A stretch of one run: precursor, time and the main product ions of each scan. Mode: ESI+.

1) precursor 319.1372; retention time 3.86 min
319.140;100
260.097;30
277.133;30
109.041;26
263.222;17
203.133;15
130.053;15
173.124;15
159.119;14
172.100;13
187.103;12
278.136;9

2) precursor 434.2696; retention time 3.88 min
395.260;100
132.104;80
169.132;63
296.192;58
279.169;40
120.079;40
396.272;36
315.116;32
243.136;32
255.111;29
230.119;29
197.105;27
197.132;27
345.184;25
124.114;25
367.239;25
171.161;23
376.205;23
297.172;22
277.063;22
327.201;22
397.268;22

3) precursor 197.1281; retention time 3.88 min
197.125;100
169.132;14
170.132;9

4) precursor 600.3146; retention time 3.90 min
485.247;100
247.119;73
600.312;70
275.117;66
229.155;52
372.163;46
326.208;42
486.254;39
183.148;37
116.070;25
360.191;22
230.113;21
248.119;18
373.168;17
276.114;13
218.141;13
211.143;13
383.229;11
231.112;11
245.124;10
263.136;10
230.158;10

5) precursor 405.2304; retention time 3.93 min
244.129;100
227.083;14
116.074;13
130.051;12
243.154;11
147.075;11
227.109;11
245.132;10
223.148;10
256.152;10
237.165;9
211.180;9
342.215;9
336.233;8
130.018;7
258.156;7
229.134;7
242.158;7
187.083;6
241.055;6
342.191;6
170.136;6

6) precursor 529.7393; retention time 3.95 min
229.153;100
230.157;38
116.072;29
255.112;27
266.103;19
283.109;18
227.125;16
283.090;16
442.722;15
395.700;15
217.136;14
155.078;13
263.137;13
397.159;13
228.753;13
430.293;13
424.700;13
494.260;12
110.068;12
202.034;12
283.057;12
268.165;12

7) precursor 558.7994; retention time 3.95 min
360.186;100
229.155;68
247.132;65
445.167;58
148.054;55
231.076;44
244.127;39
264.122;39
229.115;35
346.096;34
230.111;34
418.183;31
263.136;30
187.107;30
285.130;29
426.312;29
362.192;28
198.144;27
227.139;27
250.121;26
261.147;25
340.109;24

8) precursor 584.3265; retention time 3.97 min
360.188;100
344.182;61
229.153;45
245.116;41
263.135;40
342.182;32
199.109;32
241.152;30
345.177;27
229.122;24
584.330;22
244.129;22
326.207;21
213.159;16
427.263;16
456.261;16
263.158;16
211.141;14
116.071;14
227.095;13
242.155;13
455.270;13

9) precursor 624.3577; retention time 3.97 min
229.153;100
622.027;81
624.353;18
230.161;16
283.127;16
116.070;12
212.100;12
244.132;11
215.134;8
245.114;7
211.148;7
396.216;7
477.982;7
455.240;6
233.129;6
230.103;6
166.091;6
393.971;6
455.986;6
188.140;6
284.126;5
540.011;5

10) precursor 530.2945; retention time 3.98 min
229.153;100
530.300;70
116.073;37
215.137;37
283.107;23
380.165;22
230.141;21
302.153;19
223.107;18
263.139;17
256.105;17
227.118;16
326.217;16
245.101;16
118.084;15
376.217;13
244.137;13
213.118;12
217.137;12
413.216;11
199.142;11
184.101;11

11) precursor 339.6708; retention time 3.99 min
325.141;100
116.071;75
258.057;44
116.050;30
338.146;18
102.062;17
163.085;16
199.142;15
147.064;14
95.021;14
212.061;13
208.148;11
195.146;11
305.088;11
181.112;10
212.106;9
297.134;9
166.127;8
168.108;8
244.074;8
221.123;8
231.121;8

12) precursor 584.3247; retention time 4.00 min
231.123;100
326.207;98
183.149;80
211.142;79
259.111;76
360.188;67
356.170;46
584.325;35
242.151;35
229.158;34
327.206;30
342.176;27
116.070;26
229.141;25
215.139;23
344.178;21
469.266;20
469.237;18
225.156;18
181.092;17
110.073;16
230.115;16

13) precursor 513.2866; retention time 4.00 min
245.116;100
246.112;53
255.114;50
380.159;46
244.120;46
227.117;43
148.061;39
199.145;37
257.105;35
261.134;27
511.252;23
171.142;23
353.129;23
229.158;22
115.081;21
230.158;21
329.187;21
352.164;21
509.301;21
409.281;20
508.214;20
150.051;19

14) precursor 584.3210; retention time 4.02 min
326.207;100
231.123;71
211.145;69
469.252;48
356.174;38
259.121;33
229.155;31
360.185;23
470.267;20
584.321;20
263.133;18
230.109;17
183.152;16
116.074;15
357.181;15
327.207;13
175.063;13
326.154;12
212.140;12
260.118;11
184.148;10
342.182;10

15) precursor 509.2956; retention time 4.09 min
281.147;100
394.238;37
509.300;21
183.149;19
116.074;16
229.157;15
283.126;12
282.146;11
148.064;10
230.155;10
245.120;10
253.171;9
366.242;9
399.148;7
215.139;7
326.219;7
327.205;7
171.142;7
173.132;7
101.059;7
230.110;7
235.146;7

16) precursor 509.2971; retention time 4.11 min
281.150;100
394.229;67
229.150;66
509.296;36
120.078;28
342.177;27
311.676;26
282.165;26
244.119;24
326.211;23
475.281;22
148.067;22
366.244;22
169.132;21
383.224;20
86.094;19
116.073;18
249.167;17
342.240;17
170.112;17
273.041;17
360.175;17

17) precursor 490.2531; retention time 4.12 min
229.154;100
230.151;23
359.162;13
263.143;12
279.153;12
116.073;10
312.139;10
199.144;9
310.226;9
170.128;9
130.062;8
235.147;8
357.214;8
326.208;8
490.247;8
426.160;8
183.145;8
217.161;8
238.996;8
327.198;8
416.256;8
487.152;7

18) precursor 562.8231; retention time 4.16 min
344.182;100
229.156;65
199.146;48
345.180;47
171.150;44
227.109;40
486.265;27
116.074;24
185.093;23
285.123;22
230.122;21
245.113;21
295.172;21
296.192;21
372.185;20
560.288;20
217.126;19
118.087;18
342.177;18
331.235;18
170.121;18
198.085;17

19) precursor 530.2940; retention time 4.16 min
229.154;100
530.292;68
116.068;24
255.109;18
284.147;18
183.146;17
120.077;17
215.133;16
155.083;15
229.119;15
230.156;11
471.254;11
471.159;11
258.108;11
512.276;11
477.700;11
426.268;11
229.087;10
283.114;10
406.202;10
488.261;10
387.176;10

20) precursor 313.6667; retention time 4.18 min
273.133;100
116.071;71
301.128;47
206.055;40
183.150;29
302.133;18
200.168;18
211.142;16
178.057;13
197.128;12
160.044;11
255.104;11
109.104;11
274.137;10
130.063;10
139.112;10
131.053;8
189.115;8
259.794;8
214.126;8
301.086;8
273.069;7

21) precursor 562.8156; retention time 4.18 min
344.179;100
199.138;70
229.153;62
227.102;59
245.126;48
171.147;43
326.169;39
245.101;38
343.167;37
199.102;36
217.123;34
342.175;30
360.182;28
263.143;27
231.093;25
427.261;25
116.073;25
487.280;25
210.095;25
183.148;24
346.180;24
195.118;24

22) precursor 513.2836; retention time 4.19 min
245.115;100
229.157;92
342.173;43
255.112;30
283.100;30
199.143;29
148.061;27
246.118;27
227.111;27
241.065;25
171.146;24
249.167;22
328.233;21
129.055;21
395.190;21
115.085;21
116.068;21
178.081;21
244.139;20
508.291;19
330.069;19
241.119;18

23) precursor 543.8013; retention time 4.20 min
116.072;100
229.157;42
233.138;18
261.136;16
245.099;10
230.164;9
234.141;7
386.177;6
533.247;6
283.113;5
364.185;5
376.217;5
473.283;5
211.142;4
227.124;4
326.206;4
255.118;4
217.133;4
218.089;4
320.920;4
231.110;4
186.101;4

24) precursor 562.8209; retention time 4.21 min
229.153;100
342.176;85
344.185;83
227.100;73
199.147;66
245.115;60
230.119;56
245.136;52
472.241;51
343.193;42
463.745;42
277.129;39
116.070;39
391.238;37
464.745;36
209.076;34
118.083;34
262.169;34
292.172;34
455.274;34
241.058;33
196.112;31

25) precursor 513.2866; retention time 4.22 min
245.118;100
229.158;80
244.125;43
465.316;39
199.111;36
215.141;29
217.132;28
283.124;28
326.206;27
246.112;26
116.070;25
439.272;23
171.146;23
171.158;22
204.141;20
229.121;20
398.238;20
158.051;19
197.118;19
458.145;19
255.111;18
375.235;18

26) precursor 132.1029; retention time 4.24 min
132.103;100
86.098;24

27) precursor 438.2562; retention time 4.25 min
116.073;100
182.116;64
227.117;41
324.193;35
230.165;30
229.156;28
215.137;28
322.123;27
293.141;26
230.105;25
383.255;24
210.116;23
418.209;23
216.146;22
250.082;22
354.235;22
263.151;22
431.166;22
303.170;21
271.115;21
183.132;20
253.159;19

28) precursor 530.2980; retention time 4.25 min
229.156;100
530.299;69
116.074;49
271.143;21
243.149;20
230.151;17
155.086;16
528.276;15
302.157;15
255.114;13
283.104;12
215.142;12
261.114;12
513.256;11
245.118;10
376.220;10
86.098;9
376.167;9
392.167;9
528.233;9
192.073;9
299.140;9

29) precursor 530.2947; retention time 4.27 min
229.152;100
527.283;16
287.160;13
230.117;12
530.290;12
360.174;12
371.253;12
148.066;10
174.089;10
285.159;10
302.123;10
219.124;9
193.120;9
528.305;9
319.107;9
354.076;9
528.354;9
133.105;8
249.102;8
195.099;8
217.132;8
127.063;8

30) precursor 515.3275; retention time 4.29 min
245.116;100
215.140;87
229.153;57
273.194;35
216.136;33
301.193;33
383.221;30
301.149;27
302.195;25
199.138;23
174.135;22
200.153;22
286.133;22
374.184;22
160.110;21
171.155;19
340.210;17
286.179;16
185.108;16
211.133;15
272.049;15
208.093;15

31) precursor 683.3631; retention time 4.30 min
597.951;100
230.115;56
248.087;48
120.080;47
186.116;42
399.156;42
277.125;39
327.167;38
272.088;37
440.240;36
223.116;35
292.134;35
229.154;32
410.174;32
442.199;31
365.229;31
267.135;30
254.073;29
342.183;28
223.090;27
84.082;26
326.167;26

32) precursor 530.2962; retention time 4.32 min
229.154;100
530.300;37
297.181;24
267.133;22
299.138;22
228.109;16
302.149;16
230.160;16
366.216;16
269.166;15
155.077;15
172.064;15
282.134;15
296.093;14
187.110;13
284.125;13
117.063;13
213.152;12
229.111;12
235.096;12
353.162;12
473.168;12

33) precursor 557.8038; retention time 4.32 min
245.113;100
360.188;51
229.153;26
342.180;20
373.172;15
160.111;15
116.075;14
263.142;12
227.109;11
287.178;11
455.267;10
244.109;10
217.126;8
327.224;8
243.081;8
259.174;7
185.096;7
128.071;6
361.210;6
133.068;6
210.125;6
555.344;6

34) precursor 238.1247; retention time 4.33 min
238.124;100
109.102;19
194.100;17
166.064;9
187.986;8
220.110;4

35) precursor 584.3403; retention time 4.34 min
215.139;100
342.220;60
370.210;57
229.132;50
243.147;46
229.159;46
371.223;41
227.100;41
566.337;35
211.178;34
244.132;33
283.119;30
245.110;30
324.202;27
239.169;27
326.199;26
344.187;26
382.689;26
107.048;23
179.080;23
452.312;23
437.272;23

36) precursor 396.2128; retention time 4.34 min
229.156;100
353.141;61
325.135;39
230.158;29
258.060;20
229.115;17
230.137;17
266.130;15
177.068;14
260.078;13
286.174;12
326.142;12
173.063;11
212.024;11
311.174;11
210.061;11
116.071;10
191.085;10
330.672;9
169.056;9
350.207;9
229.056;9

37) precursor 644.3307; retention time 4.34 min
229.153;100
644.325;53
360.190;42
255.107;34
230.154;33
416.194;29
493.251;28
116.073;27
255.129;24
283.088;23
284.109;22
227.118;21
344.180;21
256.114;20
372.165;20
226.117;19
245.110;19
283.115;18
244.130;17
388.190;17
494.253;17
175.110;16

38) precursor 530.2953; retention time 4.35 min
229.154;100
530.295;64
200.071;52
249.148;26
155.078;22
268.137;21
255.108;20
120.046;19
271.142;19
183.144;17
440.246;17
194.139;17
301.148;16
168.082;16
472.228;16
188.050;16
327.211;16
206.070;15
244.124;15
359.189;15
271.126;14
346.194;14

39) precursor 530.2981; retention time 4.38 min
229.155;100
273.138;27
230.159;24
530.302;21
274.140;10
200.064;10
217.073;8
117.077;8
155.077;7
299.133;7
297.156;7
362.178;7
144.037;7
271.162;7
527.238;7
233.130;6
244.127;6
284.147;6
427.047;6
314.153;6
247.123;6
283.098;5

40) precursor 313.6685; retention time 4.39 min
116.070;100
273.133;74
301.132;30
206.054;19
274.131;13
231.128;11
302.126;8
188.046;7
211.142;6
232.124;6
86.092;5
183.151;5
205.069;4
209.135;4
117.074;4
231.089;4
259.127;4
117.026;4
205.041;3
207.059;3
118.075;3
213.128;3

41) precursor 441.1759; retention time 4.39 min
266.129;100
294.125;48
267.129;33
167.060;30
248.127;26
213.062;25
185.071;24
294.091;17
229.152;16
155.079;14
280.140;14
133.079;13
161.100;13
326.213;13
230.115;12
324.097;12
249.114;12
116.071;11
86.082;11
302.140;10
326.193;10
86.099;9

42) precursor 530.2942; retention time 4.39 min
229.150;100
197.124;15
275.145;14
312.052;13
380.126;13
360.182;13
287.173;12
377.209;12
488.242;12
205.087;12
230.160;12
514.261;12
226.113;11
231.130;11
440.152;11
311.114;11
509.983;11
427.277;10
189.042;10
512.259;10
217.104;10
257.143;10

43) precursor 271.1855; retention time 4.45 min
271.189;100
188.025;16
86.098;13
211.139;12
225.072;11
253.089;10
210.154;10
137.098;9
243.171;8
235.082;6

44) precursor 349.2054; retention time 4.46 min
229.155;100
259.117;46
231.125;34
347.175;16
164.039;11
86.090;11
183.146;11
264.112;11
277.161;10
232.061;9
171.152;9
173.136;9
229.097;8
230.089;8
309.018;8
342.248;8
197.083;8
156.069;8
303.087;7
194.109;7
266.083;7
221.088;6

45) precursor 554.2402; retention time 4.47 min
292.107;100
264.112;61
293.114;12
265.118;12
195.054;11
326.213;10
185.076;9
229.152;8
116.067;7
292.030;6
326.176;6
439.173;6
175.073;5
167.056;5
360.203;5
230.104;4
227.097;4
509.246;4
245.115;4
263.088;4
307.210;4
340.930;4

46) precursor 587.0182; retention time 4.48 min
185.128;100
265.158;51
129.103;37
200.139;37
343.167;30
298.140;29
300.160;28
316.147;27
587.019;27
244.085;23
288.117;22
393.248;21
315.162;21
270.107;21
242.187;19
401.203;18
458.220;18
500.260;18
217.081;17
186.130;16
369.171;16
157.131;15

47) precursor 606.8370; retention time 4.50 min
344.182;100
583.323;27
345.184;23
227.103;17
342.177;15
259.181;14
455.269;11
287.175;10
199.113;9
584.309;8
472.286;7
326.174;7
360.184;7
245.127;7
555.354;6
604.311;5
160.102;5
455.215;5
230.109;5
583.248;4
229.096;4
599.331;4

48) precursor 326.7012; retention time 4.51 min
244.128;100
213.166;36
310.204;33
185.151;29
223.096;25
112.056;22
311.060;22
221.123;19
203.039;18
249.083;16
269.118;16
311.225;16
120.065;15
229.157;15
244.082;15
285.274;14
268.279;6
229.855;6
297.261;4

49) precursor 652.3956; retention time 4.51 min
326.203;100
244.130;75
230.112;42
229.165;39
298.156;33
652.388;23
230.159;20
413.162;19
116.067;19
118.067;18
314.169;17
323.023;17
344.182;16
310.217;16
421.139;15
436.192;15
515.251;15
377.099;15
427.235;15
201.001;15
217.134;15
218.123;14

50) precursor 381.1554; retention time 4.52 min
381.156;100
105.034;22
231.123;9
118.086;4
273.125;4
106.038;4
120.083;3
274.175;3
204.101;3
267.099;3
123.071;3
163.065;3
240.063;3
365.235;2
243.079;2
245.109;2
344.187;2
212.077;2
230.109;2
280.952;2
220.138;2
197.012;2

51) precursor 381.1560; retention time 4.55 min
381.155;100
105.036;33
251.139;29
229.162;24
86.088;20
273.132;18
143.117;17
108.073;15
139.105;14
230.118;13
174.959;12
217.103;12
243.148;12
274.173;12
274.124;12
230.153;12
357.182;12
339.163;12
250.128;10
308.274;10
231.087;10
326.158;10

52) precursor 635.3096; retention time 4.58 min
520.240;100
357.180;86
635.309;62
521.247;39
116.069;38
376.191;27
229.155;25
376.148;22
187.104;16
492.253;14
326.212;14
262.121;13
186.133;13
421.307;13
331.136;12
246.144;12
474.182;12
244.131;12
170.128;11
195.145;11
437.183;11
422.308;11

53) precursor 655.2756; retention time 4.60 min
655.275;100
244.128;22
596.246;19
229.156;14
537.250;12
245.104;11
653.404;11
652.396;10
652.344;8
523.229;8
464.231;8
643.824;8
245.128;8
522.211;8
303.111;7
328.181;7
460.127;7
398.131;7
432.230;7
530.311;6
303.130;6
201.124;6

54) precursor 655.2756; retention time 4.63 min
244.135;100
655.280;65
116.068;47
652.407;41
291.079;40
653.395;36
216.144;34
201.108;33
218.131;33
271.164;31
308.206;29
437.183;29
376.167;28
197.128;28
181.098;27
245.135;26
183.131;26
441.248;26
204.109;25
440.219;25
263.099;24
267.185;24

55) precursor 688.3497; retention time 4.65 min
335.150;100
326.210;97
183.152;87
211.141;71
573.282;68
363.141;52
327.211;37
268.072;31
229.152;30
363.108;28
574.296;27
336.150;22
328.210;19
268.094;18
186.096;18
240.074;18
212.146;17
461.197;16
316.796;15
460.184;15
376.212;15
287.166;15

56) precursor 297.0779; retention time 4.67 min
282.060;100
239.218;40
86.094;37
295.124;32
237.170;26
257.254;26
295.311;25
225.058;24
281.994;22
242.177;18
268.072;18
239.241;16
186.142;14
284.314;9
283.179;8

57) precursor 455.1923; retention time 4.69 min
280.145;100
308.136;43
309.140;43
453.265;30
333.169;30
201.120;28
88.045;27
277.170;27
216.042;26
213.059;25
187.107;24
239.175;23
263.119;23
185.074;22
437.213;22
325.119;21
439.182;21
194.063;21
226.155;21
256.229;20
195.157;20
130.048;19

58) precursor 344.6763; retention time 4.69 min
175.108;100
112.075;44
325.251;42
175.087;29
116.073;23
335.139;15
129.100;10
211.142;10
134.037;9
245.149;9
251.146;9
188.902;9
176.109;9
176.949;9
283.228;9
343.170;8
184.130;8
325.978;8
183.122;7
169.101;7
152.077;6
228.134;6

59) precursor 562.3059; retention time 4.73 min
344.180;100
295.170;61
245.127;57
171.148;51
217.137;49
227.101;45
229.119;42
342.184;33
358.201;30
101.068;29
199.114;27
229.154;25
455.277;25
208.116;23
252.171;22
269.182;22
455.238;22
540.315;21
118.089;21
444.225;21
472.312;21
487.268;20

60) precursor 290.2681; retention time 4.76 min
290.264;100
242.252;30
118.082;14
252.147;14
110.073;14
251.141;13
193.171;12
122.076;11
109.102;11
235.205;10
223.154;8
288.253;8
271.236;6
229.132;4

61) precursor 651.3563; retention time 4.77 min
326.210;100
244.126;98
326.169;60
229.151;36
298.160;35
440.247;29
536.303;29
523.306;26
342.241;26
361.122;25
651.364;24
213.118;24
393.237;24
169.135;23
211.144;22
537.287;22
119.091;22
183.156;21
398.686;21
158.068;20
258.114;20
285.132;20

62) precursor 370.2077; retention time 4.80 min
273.132;100
229.154;72
301.132;56
302.138;25
274.136;23
206.053;17
301.064;12
231.117;11
352.075;11
323.032;10
273.084;10
242.139;9
216.124;9
275.133;9
183.147;9
209.121;9
228.012;9
211.113;8
256.004;8
351.974;8
101.063;8
229.096;7

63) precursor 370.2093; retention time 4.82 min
229.155;100
301.130;25
273.133;21
230.157;12
302.131;11
274.134;10
211.143;9
132.104;9
229.104;7
183.147;6
206.054;6
325.050;3
273.093;3
275.137;3
86.096;3
166.115;3
283.173;3
300.186;3
187.957;3
260.112;2
259.128;2
211.091;2

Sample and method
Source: Staphylococcus epidermidis
Instrument: maXis
Preparation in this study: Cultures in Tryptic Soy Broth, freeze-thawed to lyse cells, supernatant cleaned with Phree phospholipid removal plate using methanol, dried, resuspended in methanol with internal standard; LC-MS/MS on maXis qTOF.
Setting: healthy human skin isolate
Material: bacterial culture supernatant extract
Extract: methanol
Medium: Tryptic Soy Broth
Dataset: Staphylococcus healthy skin isolates
MassIVE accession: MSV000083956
